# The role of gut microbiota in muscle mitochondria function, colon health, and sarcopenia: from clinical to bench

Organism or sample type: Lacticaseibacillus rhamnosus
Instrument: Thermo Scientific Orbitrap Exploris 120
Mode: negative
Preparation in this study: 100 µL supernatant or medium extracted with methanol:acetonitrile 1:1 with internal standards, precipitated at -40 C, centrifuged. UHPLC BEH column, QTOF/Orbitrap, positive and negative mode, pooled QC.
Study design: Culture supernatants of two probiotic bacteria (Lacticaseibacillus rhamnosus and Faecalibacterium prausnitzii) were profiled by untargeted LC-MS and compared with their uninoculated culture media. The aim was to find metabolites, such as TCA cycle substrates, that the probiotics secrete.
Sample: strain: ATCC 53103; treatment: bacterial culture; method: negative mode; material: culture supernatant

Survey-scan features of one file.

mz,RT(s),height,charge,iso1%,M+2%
547.7,281,7.4e4,-,-,-
390.1,281,7.0e4,-,-,-
878.3,282,7.4e5,-,-,-
878.8,282,6.4e5,1,27,-
161.0,282,6.2e5,-,-,-
578.7,282,3.8e5,-,-,-
704.6,282,3.2e5,-,-,-
704.9,282,2.7e5,-,-,-
1057.4,282,2.2e5,-,-,-
579.2,282,2.2e5,-,-,-
776.3,282,1.1e5,-,-,-
959.9,282,8.7e4,-,-,-
690.3,282,7.5e4,-,-,-
352.1,282,5.8e4,-,-,-
600.9,282,5.2e4,-,-,-
821.9,282,3.4e5,-,-,-
746.4,282,2.2e5,-,-,-
854.8,282,2.2e5,1,52,-
730.9,282,1.9e5,-,-,-
855.3,282,1.5e5,1,61,-
850.9,282,1.2e5,-,-,-
959.4,282,5.9e4,-,-,-
821.4,283,4.9e5,1,37,-
322.0,283,3.1e5,-,-,-
731.3,283,2.4e5,-,-,-
1092.5,283,2.0e5,-,-,-
1093.0,283,1.9e5,-,-,-
471.7,283,1.8e5,-,-,-
559.8,283,1.6e5,-,-,-
758.3,283,1.5e5,1,26,-
322.5,283,1.4e5,-,-,-
515.3,283,1.2e5,-,-,-
560.2,283,1.0e5,-,-,-
690.9,283,9.7e4,-,-,-
472.2,283,8.6e4,-,-,-
705.2,283,8.3e4,-,-,-
480.7,283,6.6e4,-,-,-
728.3,283,5.0e4,-,-,-
622.2,284,8.1e4,-,-,-
236.1,284,8.0e4,-,-,-
618.7,284,2.9e5,-,-,-
717.6,284,1.8e5,1,29,-
621.8,284,1.4e5,-,-,-
794.3,284,1.3e5,-,-,-
677.4,284,1.1e5,-,-,-
745.3,284,7.2e4,-,-,-
427.1,285,7.2e4,-,-,-
895.3,285,5.9e4,-,-,-
753.3,285,4.7e4,-,-,-
405.1,286,8.8e5,1,14,-
621.3,286,1.4e5,-,-,-
952.4,286,5.7e4,-,-,-
503.1,286,3.9e4,-,-,-
98.0,286,2.2e5,-,-,-
665.3,286,1.1e5,-,-,-
736.4,286,9.6e4,-,-,-
951.9,286,5.2e4,-,-,-
108.0,286,4.7e4,-,-,-
960.8,286,4.2e4,-,-,-
870.8,287,1.6e5,1,59,-
812.9,287,1.4e5,-,-,-
813.4,287,1.3e5,-,-,-
377.2,287,8.8e4,-,-,-
669.3,287,7.5e4,-,-,-
210.1,287,3.8e4,-,-,-
213.1,287,2.8e4,-,-,-
255.2,288,4.0e5,1,21,-
871.4,288,1.5e5,-,-,-
894.4,288,7.3e4,-,-,-
894.8,288,6.7e4,-,-,-
481.3,288,6.6e4,-,-,-
207.0,288,5.3e4,-,-,-
103.0,288,5.2e4,-,-,-
227.1,288,4.7e4,-,-,-
347.2,288,1.1e6,1,10,-
161.1,288,9.3e5,-,-,-
317.1,288,9.3e5,1,13,-
156.1,288,8.3e5,1,7,-
217.1,288,5.2e5,-,-,-
114.1,288,4.2e5,-,-,-
891.4,288,1.7e5,-,-,-
655.4,288,1.1e5,-,-,-
554.3,288,9.9e4,-,-,-
1141.6,288,6.3e4,-,-,-
765.5,288,3.7e4,-,-,-
226.1,288,3.6e4,-,-,-
695.4,289,9.1e5,1,32,7
967.5,289,2.9e5,1,50,-
869.6,289,1.4e5,-,-,-
829.5,289,1.1e5,-,-,-
581.3,289,1.1e5,-,-,-
1065.5,289,1.1e5,-,-,-
297.2,289,8.5e4,-,-,-
989.5,289,6.8e4,-,-,-
902.4,289,6.3e4,-,-,-
233.1,289,6.2e4,-,-,-
816.4,289,5.1e4,-,-,-
642.2,289,4.1e4,-,-,-
283.3,290,2.6e5,-,-,-
793.4,290,1.6e5,-,-,-
763.3,290,4.2e4,-,-,-
918.5,290,3.5e4,-,-,-
692.4,290,7.4e4,-,-,-
543.3,290,7.1e4,-,-,-
286.1,290,7.1e4,-,-,-
892.4,290,6.0e4,-,-,-
271.1,291,5.0e5,-,-,-
369.2,291,3.7e5,1,14,-
167.0,291,1.3e5,-,-,-
815.4,291,1.1e5,-,-,-
739.3,291,1.1e5,-,-,-
281.2,291,1.0e5,-,-,-
269.2,291,7.5e4,-,-,-
103.0,291,6.4e4,-,-,-
445.2,292,8.2e5,1,15,-
195.1,292,2.9e5,1,15,24
165.0,292,2.9e5,-,-,-
717.3,292,2.4e5,-,-,-
467.2,292,1.6e5,-,-,-
669.3,292,1.2e5,-,-,-
669.8,292,8.0e4,-,-,-
913.4,292,7.9e4,-,-,-
244.1,292,5.4e4,-,-,-
225.1,292,4.3e4,-,-,-
184.1,292,3.7e4,-,-,-
90.0,292,8.4e5,-,-,-
161.0,292,8.4e5,1,9,-
543.2,292,6.2e5,1,15,-
176.1,292,5.0e5,-,-,-
280.1,292,3.0e5,-,-,-
202.1,292,2.1e5,-,-,-
118.1,292,2.0e5,-,-,-
548.3,292,1.7e5,-,-,-
641.3,292,1.5e5,-,-,-
327.2,292,1.5e5,-,-,-
188.1,292,1.4e5,-,-,-
316.1,292,1.4e5,-,-,-
369.1,292,1.3e5,1,40,-
115.0,292,1.2e5,-,-,-
224.2,292,9.3e4,-,-,-
415.1,292,7.7e4,-,-,-
212.1,292,7.7e4,-,-,-
183.1,292,5.2e4,-,-,-
186.1,292,4.9e4,-,-,-
557.3,292,4.4e4,-,-,-
241.1,292,3.6e4,-,-,-
133.0,293,1.2e6,-,-,-
179.1,293,7.8e5,-,-,-
319.1,293,4.9e5,-,-,-
154.1,293,4.5e5,-,-,-
292.1,293,3.4e5,-,-,-
565.2,293,2.6e5,-,-,-
325.2,293,2.5e5,-,-,-
293.1,293,2.4e5,-,-,-
266.1,293,2.3e5,-,-,-
309.2,293,2.3e5,-,-,-
469.2,293,2.3e5,-,-,-
227.1,293,2.0e5,-,-,-
524.2,293,1.8e5,-,-,-
278.1,293,1.3e5,-,-,-
739.2,293,1.3e5,-,-,-
815.3,293,1.1e5,-,-,-
211.1,293,7.2e4,-,-,-
226.1,293,6.0e4,-,-,-
935.3,293,4.2e4,-,-,-
234.1,293,3.7e4,-,-,-
101.0,294,1.3e6,-,-,-
293.1,294,3.4e5,-,-,-
641.1,294,1.8e5,-,-,-
104.0,294,1.6e5,-,-,-
313.1,294,1.6e5,-,-,-
246.0,294,1.5e5,-,-,-
663.1,294,1.4e5,-,-,-
250.1,294,1.3e5,-,-,-
326.1,294,1.2e5,-,-,-
341.2,294,1.1e5,-,-,-
837.2,294,1.0e5,-,-,-
233.1,294,6.2e4,-,-,-
685.1,294,5.4e4,-,-,-
138.0,294,4.7e4,-,-,-
182.0,294,4.2e4,-,-,-
88.0,294,1.3e6,-,-,-
283.3,294,2.4e5,-,-,-
220.1,294,1.3e5,-,-,-
323.1,294,6.3e4,-,-,-
427.1,294,4.9e4,-,-,-
148.0,294,4.5e4,-,-,-
159.0,295,1.5e5,-,-,-
205.0,295,1.5e5,-,-,-
489.0,296,1.2e5,-,-,-
413.0,296,8.1e4,-,-,-
140.0,296,6.5e4,-,-,-
783.1,296,3.2e4,-,-,-
391.0,296,2.1e5,-,-,-
467.0,296,1.6e5,-,-,-
265.1,296,1.5e5,-,-,-
102.0,296,7.4e4,-,-,-
761.1,296,5.8e4,-,-,-
159.0,297,1.2e5,-,-,-
609.0,297,4.7e4,-,-,-
329.0,297,2.9e4,-,-,-
161.0,298,7.4e5,-,-,-
587.0,298,9.7e4,-,-,-
386.3,298,5.7e4,-,-,-
489.2,298,4.7e4,-,-,-
153.1,298,3.3e4,-,-,-
194.9,298,4.5e5,-,-,-
373.0,298,7.7e4,-,-,-
211.1,298,3.8e4,-,-,-
511.0,299,8.3e4,-,-,-
187.1,300,5.4e4,-,-,-
269.2,301,9.6e4,-,-,-
384.2,301,7.6e4,-,-,-
163.1,301,5.2e4,-,-,-
629.0,301,2.4e4,-,-,-
373.0,302,1.3e5,-,-,-
193.0,302,1.1e6,1,8,-
112.0,302,4.4e5,-,-,-
413.0,302,6.7e4,-,-,-
151.1,302,4.7e4,-,-,-
245.1,302,4.2e4,-,-,-
334.1,302,2.9e4,-,-,-
238.1,303,3.5e4,-,-,-
283.3,304,2.2e5,1,31,-
256.2,304,7.8e4,-,-,-
710.4,304,5.2e4,-,-,-
176.9,305,4.2e5,-,-,-
435.2,305,2.3e5,1,19,-
269.2,305,7.3e4,-,-,-
189.1,305,6.1e4,-,-,-
108.0,305,5.3e4,-,-,-
372.3,305,2.7e4,-,-,-
793.4,306,5.4e4,-,-,-
533.0,306,4.6e4,-,-,-
124.0,306,5.5e5,-,-,-
210.1,306,3.9e4,-,-,-
115.0,307,1.3e5,-,-,-
110.0,307,1.1e5,-,-,-
463.2,307,7.2e4,-,-,-
200.1,307,3.7e4,-,-,-
194.0,308,8.2e4,-,-,-
228.9,308,3.3e4,-,-,-
434.9,308,5.5e4,-,-,-
356.9,308,4.9e4,-,-,-
283.3,309,2.4e5,-,-,-
390.1,309,1.0e5,-,-,-
100.0,309,8.2e4,-,-,-
157.0,309,5.3e4,-,-,-
415.0,309,4.3e4,-,-,-
176.0,310,2.0e5,-,-,-
385.0,310,1.3e5,-,-,-
251.0,310,5.3e4,-,-,-
314.9,310,1.5e5,-,-,-
269.2,310,8.5e4,-,-,-
297.2,310,7.5e4,-,-,-
281.2,310,7.3e4,-,-,-
271.1,310,6.5e4,-,-,-
238.9,310,5.2e4,-,-,-
396.9,310,3.9e4,-,-,-
239.1,310,3.4e4,-,-,-
247.0,311,1.3e5,-,-,-
376.1,311,5.8e4,-,-,-
311.0,311,5.3e4,-,-,-
204.1,311,4.4e4,-,-,-
211.1,311,4.0e4,-,-,-
424.1,311,3.5e4,-,-,-
226.1,311,3.0e4,-,-,-
254.9,312,2.6e5,-,-,-
216.9,312,2.1e5,-,-,-
291.1,312,1.8e5,-,-,-
456.8,312,5.1e4,-,-,-
293.1,312,1.3e5,-,-,-
330.9,312,1.2e5,-,-,-
94.0,312,8.6e4,-,-,-
294.0,313,9.2e5,-,-,-
234.9,313,7.6e5,1,11,-
252.9,313,4.4e5,-,-,-
372.0,313,2.6e5,-,-,-
307.2,313,2.5e5,-,-,-
312.9,313,2.3e5,-,-,-
337.0,313,2.2e5,-,-,-
215.1,313,1.0e5,-,-,-
123.1,313,8.5e4,-,-,-
259.0,313,7.3e4,-,-,-
415.0,313,6.3e4,-,-,-
450.0,313,3.5e4,-,-,-
373.0,314,1.1e6,1,15,6
190.0,314,8.9e5,1,5,-
283.3,314,2.1e5,-,-,-
198.9,314,1.5e5,-,-,-
450.9,314,8.6e4,-,-,-
206.1,314,6.1e4,-,-,-
280.9,314,4.3e4,-,-,-
213.0,314,3.1e4,-,-,-
170.1,314,3.0e4,-,-,-
115.0,314,1.0e5,-,-,-
323.0,314,5.1e4,-,-,-
250.1,314,4.5e4,-,-,-
259.9,314,3.5e4,-,-,-
248.1,314,2.8e4,-,-,-
174.9,315,1.5e6,-,-,-
172.1,315,1.3e5,-,-,-
502.9,315,9.2e4,1,37,-
278.1,315,5.6e4,-,-,-
272.9,315,4.9e4,-,-,-
406.9,315,3.5e4,-,-,-
195.1,316,6.3e4,-,-,-
227.2,316,5.6e4,-,-,-
344.2,316,3.3e4,-,-,-
317.1,316,2.5e4,-,-,-
104.0,316,1.1e5,-,-,-
260.9,316,9.0e4,-,-,-
290.1,316,3.6e4,-,-,-
127.0,316,3.6e4,-,-,-
320.9,316,2.4e4,-,-,-
195.9,316,2.3e4,-,-,-
283.3,317,2.3e5,-,-,-
451.0,317,7.3e4,-,-,-
278.1,317,6.5e4,-,-,-
256.2,317,6.4e4,-,-,-
313.9,317,4.2e4,-,-,-
225.1,317,3.1e4,-,-,-
241.2,317,2.1e4,-,-,-
273.1,317,1.9e4,-,-,-
373.0,318,1.0e6,-,-,-
319.1,318,6.4e4,-,-,-
277.0,318,5.3e4,-,-,-
360.9,318,4.6e4,-,-,-
199.9,318,3.6e4,-,-,-
455.1,318,2.3e4,-,-,-
173.1,319,5.0e5,-,-,-
132.0,319,4.6e5,-,-,-
146.0,319,4.2e5,-,-,-
326.1,319,1.2e5,-,-,-
375.0,319,5.5e4,-,-,-
480.8,319,3.7e4,-,-,-
148.0,319,2.2e4,-,-,-
274.1,319,1.7e4,-,-,-
298.9,319,6.6e4,-,-,-
185.1,319,4.6e4,-,-,-
222.1,319,4.3e4,-,-,-
253.1,319,2.7e4,-,-,-
642.1,319,1.9e4,-,-,-
271.2,319,1.9e4,-,-,-
376.9,319,1.8e4,-,-,-
315.0,320,1.6e5,-,-,-
361.0,320,5.2e4,-,-,-
223.0,320,2.7e4,-,-,-
413.9,320,1.9e4,-,-,-
325.1,320,1.7e4,-,-,-
237.0,321,1.8e5,-,-,-
221.1,321,1.0e5,-,-,-
156.1,321,8.6e4,-,-,-
335.2,321,8.6e4,-,-,-
291.1,321,7.7e4,-,-,-
348.9,321,5.2e4,-,-,-
305.0,321,3.4e4,-,-,-
245.1,321,2.4e4,-,-,-
275.1,321,2.3e4,-,-,-
176.1,321,3.0e5,-,-,-
293.2,321,1.9e5,-,-,-
442.9,321,4.9e4,-,-,-
140.0,321,4.6e4,-,-,-
365.0,321,4.6e4,-,-,-
259.1,321,3.1e4,-,-,-
378.9,321,2.2e4,-,-,-
433.1,321,2.0e4,-,-,-
231.1,321,1.5e4,-,-,-
256.2,322,7.0e4,-,-,-
387.0,322,2.6e4,-,-,-
218.1,322,2.4e4,-,-,-
317.1,322,2.1e4,-,-,-
460.9,322,1.9e4,-,-,-
397.0,322,1.8e4,-,-,-
520.8,322,1.7e4,-,-,-
325.1,322,1.5e4,-,-,-
503.9,322,1.5e4,-,-,-
154.1,323,1.8e5,-,-,-
221.1,323,9.2e4,-,-,-
269.2,323,6.1e4,-,-,-
278.1,323,5.7e4,-,-,-
438.8,323,2.4e4,-,-,-
282.1,323,2.2e4,-,-,-
313.0,323,1.7e4,-,-,-
155.0,323,3.6e5,-,-,-
271.0,323,1.4e5,1,14,18
188.1,323,1.0e5,-,-,-
283.0,323,8.7e4,-,-,-
361.0,323,5.1e4,-,-,-
305.0,323,3.9e4,-,-,-
243.0,323,2.8e4,-,-,-
483.1,323,2.1e4,-,-,-
148.0,323,1.8e4,-,-,-
379.0,323,1.6e4,-,-,-
336.9,324,3.0e5,1,27,21
309.2,324,2.0e5,-,-,-
197.0,324,1.5e5,-,-,-
291.1,324,4.2e4,-,-,-
427.1,324,1.5e4,-,-,-
382.1,324,1.4e4,-,-,-
